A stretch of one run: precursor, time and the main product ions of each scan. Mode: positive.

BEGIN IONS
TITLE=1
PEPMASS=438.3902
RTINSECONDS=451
436.1306 733
435.3829 699
435.2780 716
427.7475 999
374.1253 816
371.1626 783
365.1348 699
327.2304 749
316.2206 766
233.1903 899
END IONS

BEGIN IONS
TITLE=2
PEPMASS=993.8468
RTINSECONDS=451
989.6833 777
951.9460 543
847.2659 617
798.2852 543
700.1998 543
547.2360 999
418.8713 543
226.9515 962
207.0983 567
166.0517 654
END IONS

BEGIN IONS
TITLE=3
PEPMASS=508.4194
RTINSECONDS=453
505.8202 647
505.3372 426
493.7380 581
453.2603 418
451.8168 483
434.2377 999
311.0970 483
297.2467 451
271.1491 451
177.0099 418
END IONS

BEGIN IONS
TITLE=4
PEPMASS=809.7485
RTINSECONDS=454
607.4928 964
556.1644 758
506.8190 999
460.1154 792
381.6694 861
295.1678 775
242.9232 827
227.0689 827
199.0989 775
147.0749 810
END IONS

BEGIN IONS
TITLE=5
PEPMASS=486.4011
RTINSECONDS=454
484.6971 384
484.3180 557
483.2886 999
444.9690 346
442.1816 711
371.1678 346
226.9465 397
199.1268 410
177.1067 448
128.1545 346
END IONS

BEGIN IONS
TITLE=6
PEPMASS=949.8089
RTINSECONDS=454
946.6194 999
890.4288 676
877.5638 784
863.0250 769
751.3635 692
607.7277 906
451.0807 661
242.9261 830
238.8001 968
143.0864 707
END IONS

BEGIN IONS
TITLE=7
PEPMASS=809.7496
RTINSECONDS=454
806.4085 854
696.8030 805
636.4483 886
460.4096 854
403.1468 999
376.1955 982
353.6633 805
351.2126 805
238.0073 821
201.0380 886
END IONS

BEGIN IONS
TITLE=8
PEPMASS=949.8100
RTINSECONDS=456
946.6447 599
896.8771 557
855.2266 526
687.8547 557
481.4037 568
477.6605 526
456.8468 536
362.9360 999
226.9657 536
226.9407 494
END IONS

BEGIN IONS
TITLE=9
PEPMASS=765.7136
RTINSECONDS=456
763.5931 621
757.9178 675
691.4114 851
610.6746 648
533.3694 824
498.8951 999
430.8955 621
399.3281 675
288.9193 837
158.9620 675
END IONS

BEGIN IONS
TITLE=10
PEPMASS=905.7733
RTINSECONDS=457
903.4399 509
903.3425 481
771.4006 694
675.7853 481
434.1765 490
377.0689 518
291.2732 481
265.0059 490
226.9494 999
177.1159 555
END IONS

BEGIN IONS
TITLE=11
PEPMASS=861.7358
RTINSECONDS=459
858.7184 697
857.5726 841
855.8750 657
789.6027 788
758.7309 644
731.4101 644
507.2613 631
255.1258 736
227.1172 710
226.9504 999
END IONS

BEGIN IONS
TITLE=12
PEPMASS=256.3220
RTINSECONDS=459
237.1645 795
231.0598 999
223.1521 851
196.1395 980
190.1220 869
130.1216 925
124.0094 814
116.1043 906
108.9554 906
97.0075 832
END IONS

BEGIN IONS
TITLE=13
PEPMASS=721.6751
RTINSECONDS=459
719.4060 443
684.4542 336
648.4562 289
647.4481 999
644.8058 202
540.9901 202
533.2789 198
311.2589 405
286.2250 207
251.8119 220
END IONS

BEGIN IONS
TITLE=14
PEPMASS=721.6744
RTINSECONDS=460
719.4113 556
648.4902 612
647.4448 999
629.4399 540
449.2287 419
335.1858 403
321.1956 419
285.2430 435
226.9510 395
132.0446 379
END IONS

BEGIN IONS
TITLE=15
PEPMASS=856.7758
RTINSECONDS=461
853.5983 884
773.7805 819
653.7610 753
583.8911 999
411.1345 819
239.1393 901
163.1115 852
154.0188 721
133.0848 787
105.0813 966
END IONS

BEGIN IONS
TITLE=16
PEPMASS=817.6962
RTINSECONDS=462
815.5291 767
751.5444 710
714.6732 956
690.5212 695
677.3807 710
460.8937 710
343.0350 710
307.8629 739
287.1383 999
273.1833 695
END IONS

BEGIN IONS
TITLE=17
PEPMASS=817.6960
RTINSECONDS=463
784.3945 686
758.6544 999
580.3044 790
489.2964 671
226.9556 745
207.1220 910
171.0747 656
156.0728 701
151.0694 835
111.0404 820
END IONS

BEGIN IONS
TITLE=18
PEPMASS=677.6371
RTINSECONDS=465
673.5224 538
660.9648 436
598.8582 478
598.3470 444
583.3428 470
547.2448 700
541.6848 436
461.2739 504
262.2277 478
226.9467 999
END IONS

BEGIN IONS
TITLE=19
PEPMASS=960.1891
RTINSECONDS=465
842.7573 57
669.9173 60
492.3176 100
491.3132 257
490.3096 999
262.7629 59
226.9501 148
176.0584 82
169.0816 97
155.0825 61
END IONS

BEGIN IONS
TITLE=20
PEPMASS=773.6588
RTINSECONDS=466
770.9929 370
759.4166 355
650.4020 407
498.9045 348
490.3159 999
458.1849 414
233.1913 407
227.1833 363
226.9528 355
107.9607 355
END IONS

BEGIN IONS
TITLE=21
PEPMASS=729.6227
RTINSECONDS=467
727.4454 999
726.8915 716
726.4695 864
725.0149 702
589.1488 743
490.3123 878
321.1349 783
185.8658 770
175.0934 797
147.1017 716
END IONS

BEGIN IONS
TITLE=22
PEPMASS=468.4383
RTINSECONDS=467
466.5338 195
452.3230 105
451.3246 476
450.3196 999
446.7857 49
413.7896 48
394.2880 72
276.2285 54
266.2063 54
242.1376 67
END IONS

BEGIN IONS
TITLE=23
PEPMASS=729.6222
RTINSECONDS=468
726.4880 999
544.2960 742
537.7327 862
490.3243 999
473.2323 726
371.2844 757
262.0991 726
260.1183 711
155.1000 787
132.9931 742
END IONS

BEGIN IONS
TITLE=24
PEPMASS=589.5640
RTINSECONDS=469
559.3527 699
538.5360 714
518.7983 928
486.8614 685
446.2731 771
291.7122 856
226.9556 999
208.0570 699
136.0535 671
117.0908 685
END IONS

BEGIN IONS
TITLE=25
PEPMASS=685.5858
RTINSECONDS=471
682.8677 133
682.4625 133
617.3268 194
416.9539 136
357.2030 159
354.2699 240
353.2634 999
211.0386 153
189.1634 174
158.9628 151
END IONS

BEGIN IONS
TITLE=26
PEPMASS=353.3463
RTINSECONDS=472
351.2503 617
343.7620 406
299.0621 476
288.9211 999
267.1752 414
245.1437 406
190.2103 421
172.1177 476
143.8784 468
135.0504 398
END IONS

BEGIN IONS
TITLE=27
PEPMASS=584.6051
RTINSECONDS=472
582.3795 999
581.8511 549
581.3588 516
529.2667 527
505.7598 560
499.2070 516
468.7499 472
424.2138 560
421.3618 527
416.1739 505
END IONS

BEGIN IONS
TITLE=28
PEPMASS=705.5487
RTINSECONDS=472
702.4437 243
633.4677 809
475.1784 248
283.1233 254
278.9600 270
233.1826 233
226.9528 999
177.1191 301
171.1063 238
107.0818 233
END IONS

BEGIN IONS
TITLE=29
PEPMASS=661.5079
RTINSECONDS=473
605.7895 814
593.5001 832
559.3765 814
541.9868 888
537.2916 999
396.2858 906
300.1575 888
242.9021 888
173.0772 870
129.0549 796
END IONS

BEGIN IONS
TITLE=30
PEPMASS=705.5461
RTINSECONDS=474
634.4691 657
633.4701 999
615.4531 657
614.7854 444
557.1429 472
521.6941 629
403.2604 435
250.1761 435
242.9395 463
212.1644 500
END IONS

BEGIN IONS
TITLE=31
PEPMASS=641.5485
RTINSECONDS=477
639.4166 341
638.4322 373
620.4581 373
560.4266 392
559.4122 999
555.2922 430
333.1712 316
321.3103 316
288.9143 335
171.0621 354
END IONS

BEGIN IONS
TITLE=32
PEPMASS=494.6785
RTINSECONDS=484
491.3146 694
489.7597 364
460.2283 351
451.7298 364
395.1063 357
392.7918 357
356.9146 622
288.9193 999
226.9454 456
158.9628 529
END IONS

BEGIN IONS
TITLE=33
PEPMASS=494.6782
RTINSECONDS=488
492.3250 456
468.2636 465
460.8222 500
431.2187 456
415.0707 491
370.7675 482
290.9315 491
288.9182 999
224.1169 509
170.1758 561
END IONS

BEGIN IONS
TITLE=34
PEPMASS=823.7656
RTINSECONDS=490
821.5020 864
732.3759 880
724.7594 999
523.5827 880
415.1842 830
315.2043 813
276.2018 864
266.9997 846
243.9613 813
226.9470 999
END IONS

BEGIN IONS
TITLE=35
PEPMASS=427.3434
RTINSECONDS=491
425.2899 999
425.0627 182
359.1462 157
302.1397 217
301.7006 168
301.1364 281
288.9257 176
226.9500 685
220.9347 195
155.1051 157
END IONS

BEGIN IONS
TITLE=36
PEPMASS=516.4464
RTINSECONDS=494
514.3026 717
513.8470 999
510.6233 705
505.3386 944
487.7881 565
443.8716 586
391.1956 543
362.8851 554
309.2758 999
184.8851 565
END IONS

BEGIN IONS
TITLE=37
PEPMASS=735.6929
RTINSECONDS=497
686.3281 406
654.9566 364
641.6715 550
628.8319 355
391.3210 390
299.1543 423
288.9145 364
226.9478 999
214.0872 542
196.0615 398
END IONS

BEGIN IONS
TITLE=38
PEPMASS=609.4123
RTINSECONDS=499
607.3994 342
606.8854 233
592.2596 265
591.2590 999
551.2597 242
550.2557 538
549.2482 416
531.2407 515
521.2512 382
477.2167 265
END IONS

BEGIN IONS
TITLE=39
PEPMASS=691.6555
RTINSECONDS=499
647.1067 524
615.8107 524
555.3159 495
537.3578 495
486.8804 708
451.3944 495
226.9480 999
224.2174 485
165.1277 495
157.0986 514
END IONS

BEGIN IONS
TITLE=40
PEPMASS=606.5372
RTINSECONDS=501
604.4893 380
591.2657 949
559.2329 999
550.2480 454
531.2361 537
472.8080 388
448.2420 429
400.9019 396
235.1311 388
226.9585 396
END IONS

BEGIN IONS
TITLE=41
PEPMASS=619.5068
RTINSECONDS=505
616.3500 999
584.8815 541
584.3772 833
543.1442 510
405.7128 531
370.7317 531
303.0111 552
287.1965 541
151.0253 604
113.0181 562
END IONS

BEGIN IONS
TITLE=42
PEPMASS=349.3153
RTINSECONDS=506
347.2384 680
347.1773 999
288.9181 573
278.8964 626
272.0006 639
238.9546 573
235.1219 653
214.9968 600
175.1065 560
122.1572 653
END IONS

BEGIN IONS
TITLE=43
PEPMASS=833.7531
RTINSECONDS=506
761.3647 684
455.0934 630
431.0937 671
424.8957 643
371.1806 684
353.2118 630
313.2776 753
257.1100 726
226.9543 999
149.0997 657
END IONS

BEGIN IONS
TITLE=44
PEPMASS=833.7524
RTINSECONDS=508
748.3903 662
639.3702 649
569.3169 562
430.9104 749
409.2641 999
288.9233 987
259.2041 562
173.0716 649
135.0571 574
112.0850 587
END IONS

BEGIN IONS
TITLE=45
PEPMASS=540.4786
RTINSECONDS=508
538.3307 738
537.8811 999
537.3537 478
529.8747 504
529.8427 408
504.0150 495
487.0188 400
441.2296 478
362.9227 400
83.9751 400
END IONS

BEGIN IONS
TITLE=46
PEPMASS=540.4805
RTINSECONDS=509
538.3854 917
537.8705 999
529.8636 530
485.2109 349
417.7350 469
398.8440 333
388.2722 322
384.2400 338
313.2682 415
188.1007 344
END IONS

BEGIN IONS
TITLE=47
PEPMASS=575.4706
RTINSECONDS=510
573.3542 228
550.5198 156
542.3746 141
541.3572 234
540.8570 647
540.4484 144
540.3546 999
488.2769 144
271.1487 159
195.0791 141
END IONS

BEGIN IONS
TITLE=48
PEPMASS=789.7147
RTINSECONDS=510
786.5513 771
786.4407 859
747.7802 824
697.6873 999
697.5717 999
606.3904 981
470.7888 859
463.6829 806
335.2911 771
138.9678 894
END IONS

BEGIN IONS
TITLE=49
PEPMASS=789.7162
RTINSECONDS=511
787.4545 700
785.5460 700
647.2488 628
608.4604 685
486.0180 628
356.7133 857
226.9465 757
219.8499 899
158.9649 671
95.0865 999
END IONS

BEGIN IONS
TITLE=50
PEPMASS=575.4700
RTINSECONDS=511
541.3697 517
540.8480 868
540.3531 999
507.2903 303
501.4626 356
501.2661 282
399.2059 251
377.2007 272
221.1056 246
210.1169 329
END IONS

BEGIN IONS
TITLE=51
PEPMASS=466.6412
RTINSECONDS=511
425.3878 999
391.2424 779
332.2229 830
270.3128 711
262.9273 897
239.1514 914
217.1936 914
182.0870 796
178.1133 880
123.1136 762
END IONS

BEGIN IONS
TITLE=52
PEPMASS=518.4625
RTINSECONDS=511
516.8646 796
516.8256 731
516.3525 584
515.8588 699
508.3592 755
507.3441 999
410.2993 487
401.9580 487
395.7325 487
221.1352 479
END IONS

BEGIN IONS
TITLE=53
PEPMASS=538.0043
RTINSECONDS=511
536.3640 640
534.8407 999
523.2944 666
463.2033 563
421.2384 602
344.0233 640
327.2095 909
324.1443 653
232.1561 589
182.0467 551
END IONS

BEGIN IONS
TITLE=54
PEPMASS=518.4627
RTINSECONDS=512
516.8721 445
516.8259 461
516.3708 725
515.8604 720
515.3643 430
507.8548 999
507.3509 627
232.1240 342
166.0907 461
133.0834 507
END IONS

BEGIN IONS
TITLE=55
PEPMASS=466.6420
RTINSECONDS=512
464.3045 803
463.2953 901
455.2798 490
451.3311 549
436.6517 470
361.1769 470
278.8463 450
257.2310 519
242.2832 999
240.2388 460
END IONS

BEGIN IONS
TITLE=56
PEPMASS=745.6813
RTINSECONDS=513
743.4655 507
742.4888 523
727.3682 404
710.9055 420
683.7600 396
657.1888 388
433.2360 404
288.9211 380
243.0693 373
226.9485 999
END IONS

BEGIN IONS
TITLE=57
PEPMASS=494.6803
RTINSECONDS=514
380.3840 494
373.2263 516
367.1807 692
288.9195 889
268.7902 615
242.2948 637
241.1032 494
226.9441 768
177.1080 999
145.0476 571
END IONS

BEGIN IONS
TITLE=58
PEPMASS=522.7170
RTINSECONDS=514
519.8405 395
519.3427 999
518.8049 431
518.5025 366
493.7076 359
366.1975 359
302.2529 352
224.1340 366
186.1207 467
158.9648 402
END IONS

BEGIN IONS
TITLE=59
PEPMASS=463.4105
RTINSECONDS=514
459.4886 795
409.2799 734
398.8797 754
392.8694 856
307.8486 958
306.1436 999
289.1309 734
242.2819 795
160.1059 816
134.9991 877
END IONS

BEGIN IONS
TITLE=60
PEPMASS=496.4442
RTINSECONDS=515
494.8506 36
494.5644 999
494.3487 47
493.8534 39
485.3358 119
373.2054 53
362.9240 41
226.9485 150
221.1348 37
133.0835 37
END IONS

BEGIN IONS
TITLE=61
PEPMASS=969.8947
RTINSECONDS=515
967.5590 999
950.5523 367
921.5163 798
907.5652 381
838.8391 417
702.8892 417
659.3466 482
359.1069 374
226.9529 589
158.9605 733
END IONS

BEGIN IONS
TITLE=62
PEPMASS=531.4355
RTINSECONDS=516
528.8291 271
504.8228 193
497.3263 303
496.8285 525
496.3234 999
424.9023 175
254.1409 225
254.1155 214
226.9511 182
210.1107 232
END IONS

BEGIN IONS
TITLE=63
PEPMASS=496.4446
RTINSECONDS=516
494.5633 999
494.3420 42
493.8448 70
485.8283 45
485.3401 51
425.8883 40
373.2147 44
362.9261 65
322.2412 43
226.9511 58
END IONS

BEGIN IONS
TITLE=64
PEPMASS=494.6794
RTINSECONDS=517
463.2455 581
457.3326 520
357.3295 520
288.9194 856
278.7198 581
242.2805 958
226.9534 652
210.1138 999
201.0722 520
167.0948 551
END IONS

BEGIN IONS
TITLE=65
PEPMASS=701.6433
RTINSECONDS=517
659.2766 532
564.3557 429
501.8944 504
432.9128 439
421.2338 401
419.2187 467
406.1897 411
321.3091 429
226.9430 999
157.0409 429
END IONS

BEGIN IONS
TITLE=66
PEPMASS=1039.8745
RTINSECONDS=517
1023.1391 666
986.3915 709
969.6526 999
913.5406 608
566.8972 753
498.2587 608
492.8853 608
442.1826 594
409.1549 594
404.8993 579
END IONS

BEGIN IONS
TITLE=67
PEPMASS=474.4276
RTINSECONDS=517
472.3648 999
471.3650 469
464.3212 221
463.3256 461
351.2031 221
333.1917 237
278.7165 221
221.1291 309
161.1020 217
105.0689 289
END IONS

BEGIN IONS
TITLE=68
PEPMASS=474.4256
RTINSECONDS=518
472.3701 815
471.8452 385
471.8389 242
471.3650 999
471.3308 561
464.3165 315
463.3189 450
405.8378 221
254.1449 246
250.1728 221
END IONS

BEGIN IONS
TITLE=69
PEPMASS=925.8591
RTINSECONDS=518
923.0144 336
922.0150 999
638.3146 229
430.9286 275
383.1336 219
362.9268 224
313.2772 219
277.1777 271
226.9531 215
133.0871 266
END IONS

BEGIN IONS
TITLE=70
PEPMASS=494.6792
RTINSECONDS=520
492.2688 562
443.2209 625
441.3055 549
430.3053 562
360.2140 562
356.9243 549
337.6571 674
288.9165 999
284.3030 537
226.9511 562
END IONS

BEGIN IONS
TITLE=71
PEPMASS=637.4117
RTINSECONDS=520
563.2306 227
551.2614 620
550.2549 999
536.2451 141
535.2411 153
524.2334 185
506.2623 215
501.2321 257
491.2423 566
226.9524 257
END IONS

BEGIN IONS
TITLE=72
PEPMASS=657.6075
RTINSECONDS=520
640.3930 551
564.8065 735
556.2414 574
555.2515 999
498.9178 517
369.0371 517
311.2454 551
243.0884 563
215.1429 689
133.0849 517
END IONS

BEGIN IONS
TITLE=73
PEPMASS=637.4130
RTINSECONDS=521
635.2410 133
563.2294 112
552.2662 253
551.2587 145
550.2560 999
535.2342 123
501.2221 187
491.2424 342
362.9275 102
226.9504 233
END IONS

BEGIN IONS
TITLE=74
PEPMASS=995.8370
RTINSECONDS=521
937.4868 876
925.6463 999
816.7018 771
812.2778 876
744.3853 806
647.3315 946
598.3435 806
403.0290 771
401.2970 841
274.1352 824
END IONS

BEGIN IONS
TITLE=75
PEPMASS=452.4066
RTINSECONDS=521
449.8202 562
449.2885 612
441.3083 562
411.7568 599
397.2769 662
375.1985 550
337.2005 562
307.6890 637
177.1086 999
112.9951 650
END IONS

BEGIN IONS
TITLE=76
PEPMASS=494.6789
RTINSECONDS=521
477.2847 960
473.2372 602
468.0266 615
452.3010 576
433.2001 563
369.2936 769
288.9275 999
270.3160 896
259.8587 589
129.0730 691
END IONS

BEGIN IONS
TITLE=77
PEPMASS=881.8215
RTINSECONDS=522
797.4695 779
655.3405 720
620.1015 764
584.2576 705
545.2023 720
503.3105 691
364.9431 750
349.2555 823
332.2201 999
301.2054 691
END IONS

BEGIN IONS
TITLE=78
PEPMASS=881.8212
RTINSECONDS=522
879.5776 999
737.9646 615
722.2800 604
590.3961 592
555.1060 604
491.1959 604
381.1731 592
367.2462 592
311.2558 592
149.1265 615
END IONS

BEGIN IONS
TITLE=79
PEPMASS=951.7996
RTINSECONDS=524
947.5538 965
881.6083 863
803.4591 863
696.3595 812
467.1955 863
341.1472 982
300.1538 999
262.1216 812
232.0898 796
206.1697 830
END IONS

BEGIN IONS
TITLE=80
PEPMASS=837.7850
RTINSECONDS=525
835.4821 883
818.6641 724
739.3344 753
727.3322 941
474.4409 768
471.1298 883
313.2761 796
270.9985 782
226.9526 999
195.0100 724
END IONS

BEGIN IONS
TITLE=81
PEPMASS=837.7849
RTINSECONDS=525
835.4584 750
807.4127 889
739.3289 649
711.9848 550
702.8612 630
627.2451 670
566.8950 999
556.2227 709
449.2967 559
211.0703 610
END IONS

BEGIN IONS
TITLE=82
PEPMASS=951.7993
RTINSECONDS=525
947.6324 638
671.3200 510
467.3678 542
437.1809 999
416.2103 542
375.2175 606
302.2191 500
263.1763 500
205.1282 500
156.0706 531
END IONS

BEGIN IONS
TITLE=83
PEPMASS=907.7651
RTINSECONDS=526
905.5753 330
838.5950 811
837.5905 999
587.4739 272
441.1676 314
441.1342 267
425.9039 267
375.1905 293
313.2696 685
226.9520 262
END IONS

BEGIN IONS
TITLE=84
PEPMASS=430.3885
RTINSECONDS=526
427.3014 348
413.3207 452
387.2816 373
362.9311 556
316.1622 408
311.2946 348
309.1846 400
226.9483 999
169.0172 373
98.9855 495
END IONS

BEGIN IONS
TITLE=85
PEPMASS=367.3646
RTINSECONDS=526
365.2704 412
343.3119 421
334.2214 500
329.1693 386
308.6844 429
302.2150 561
301.2096 999
285.1728 421
275.2135 403
234.0524 473
END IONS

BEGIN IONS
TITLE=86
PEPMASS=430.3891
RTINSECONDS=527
428.3523 556
428.2313 337
427.2888 489
411.7687 397
396.4281 324
343.8613 357
320.2086 291
314.8365 298
226.9498 999
136.8927 291
END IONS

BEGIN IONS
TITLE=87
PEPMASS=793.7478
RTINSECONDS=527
790.9632 892
660.3517 856
598.4888 785
521.8757 785
442.2924 999
408.3093 767
351.1841 945
266.1777 963
215.1078 963
82.8883 981
END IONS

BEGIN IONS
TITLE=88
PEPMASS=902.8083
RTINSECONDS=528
838.6120 431
837.5795 767
375.6646 384
323.2373 400
288.9301 416
249.0410 440
244.1226 376
226.9508 999
209.0886 384
133.0842 711
END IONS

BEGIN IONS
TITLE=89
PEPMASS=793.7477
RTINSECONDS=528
789.6117 635
628.5842 625
615.4752 999
465.2536 915
408.3076 532
407.3310 523
336.9302 681
333.1929 541
313.2782 906
226.9456 672
END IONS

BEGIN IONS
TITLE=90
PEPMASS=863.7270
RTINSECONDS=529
861.5320 361
794.5779 465
793.5637 999
697.2867 336
309.2933 272
298.1201 252
251.2602 346
226.9540 277
201.1040 262
195.0018 257
END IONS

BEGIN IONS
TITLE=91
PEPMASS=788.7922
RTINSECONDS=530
787.0438 442
786.5371 634
786.0470 999
766.3374 461
638.3552 432
350.9047 490
285.1862 500
236.2433 471
161.1277 509
151.9146 451
END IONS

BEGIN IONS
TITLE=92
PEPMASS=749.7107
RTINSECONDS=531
747.4805 782
499.1527 854
441.2840 753
362.9341 724
337.2728 912
268.9601 768
252.2290 768
239.2376 956
226.9505 999
184.1362 768
END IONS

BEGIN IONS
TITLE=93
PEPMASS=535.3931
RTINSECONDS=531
533.2562 560
508.2776 333
507.2719 999
506.2580 373
462.2391 348
447.2124 974
436.2489 394
435.2530 510
434.2456 348
419.2199 358
END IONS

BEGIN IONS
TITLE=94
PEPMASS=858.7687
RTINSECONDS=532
794.5505 632
793.5656 999
748.8749 591
673.3571 591
526.1663 489
313.2704 500
288.9180 530
214.7984 632
197.0958 571
185.1205 489
END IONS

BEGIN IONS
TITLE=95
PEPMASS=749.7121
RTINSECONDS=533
745.5765 712
711.3588 999
523.3365 599
497.3033 824
495.3047 849
337.2808 612
314.1910 625
284.9680 787
269.1794 799
226.9518 650
END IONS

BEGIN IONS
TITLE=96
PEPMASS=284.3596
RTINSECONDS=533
282.2800 650
253.1405 856
233.8972 698
231.0724 666
191.1776 698
155.1101 745
136.9837 983
102.0901 999
97.0587 825
88.0780 682
END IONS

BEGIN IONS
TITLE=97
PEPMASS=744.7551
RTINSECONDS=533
741.5458 605
678.9055 515
666.2359 464
585.8218 464
565.2846 494
557.4580 545
494.5760 474
226.9498 999
214.1751 494
161.1328 464
END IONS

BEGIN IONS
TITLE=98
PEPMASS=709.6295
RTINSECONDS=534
707.5109 507
706.5134 999
705.5186 600
529.3184 219
439.3109 296
437.8773 273
343.2502 227
289.1696 215
270.9688 227
226.9490 342
END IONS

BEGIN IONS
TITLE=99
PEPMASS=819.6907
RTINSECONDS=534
817.5062 673
785.4413 694
756.7296 621
750.5587 999
749.5293 641
607.3986 673
559.4381 989
375.1934 894
313.2779 621
246.0987 936
END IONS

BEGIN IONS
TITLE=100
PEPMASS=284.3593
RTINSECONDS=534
282.8462 699
248.2480 759
247.2426 939
226.1147 719
219.0932 799
177.1646 979
162.7971 999
132.9820 819
130.1290 979
125.0916 939
END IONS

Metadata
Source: Cyanobacteria
Mass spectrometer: maXis
Preparation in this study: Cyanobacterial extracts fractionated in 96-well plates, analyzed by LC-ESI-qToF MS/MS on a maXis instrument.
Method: LC-ESI-qToF MS/MS, maXis
Project: Cyanobacteria
